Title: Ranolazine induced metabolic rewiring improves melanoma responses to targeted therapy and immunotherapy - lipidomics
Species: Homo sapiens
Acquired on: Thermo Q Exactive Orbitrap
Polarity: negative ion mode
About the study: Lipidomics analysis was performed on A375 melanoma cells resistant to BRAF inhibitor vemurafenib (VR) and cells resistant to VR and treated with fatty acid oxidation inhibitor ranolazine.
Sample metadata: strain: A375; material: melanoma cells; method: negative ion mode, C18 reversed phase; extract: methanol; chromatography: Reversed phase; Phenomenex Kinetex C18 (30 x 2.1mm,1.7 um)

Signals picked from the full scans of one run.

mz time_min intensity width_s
359.244 1.44 6.7e3 3
373.045 1.45 7.7e3 3
180.066 1.45 7.4e3 7
255.215 1.45 6.2e3 5
789.549 1.46 1.4e4 39
462.964 1.46 8.4e3 2
615.375 1.46 6.2e3 3
418.974 1.47 1.5e4 4
392.977 1.47 1.0e4 2
237.978 1.47 7.9e3 2
403.234 1.47 7.4e3 3
493.265 1.47 6.3e3 3
230.977 1.47 9.4e3 32
399.203 1.47 8.1e3 6
389.218 1.47 8.0e3 24
127.000 1.47 7.9e3 10
281.176 1.47 6.5e3 2
180.102 1.47 6.5e3 5
383.208 1.47 6.0e3 5
524.658 1.49 2.4e4 2
478.253 1.49 1.3e4 17
202.029 1.49 1.1e4 7
127.014 1.49 7.1e3 5
231.944 1.49 7.0e3 7
431.193 1.49 6.6e3 6
487.650 1.49 4.8e4 3
788.546 1.49 2.5e4 42
251.129 1.49 1.0e4 6
279.197 1.49 9.4e3 4
238.975 1.49 7.4e3 3
207.102 1.49 6.5e3 9
182.861 1.49 5.8e3 2
431.301 1.50 6.1e3 2
391.198 1.51 8.0e3 10
283.281 1.51 6.8e3 16
433.244 1.52 1.0e4 18
165.055 1.52 8.8e3 13
299.027 1.52 7.2e3 2
191.128 1.52 6.5e4 2
149.081 1.52 3.8e4 1
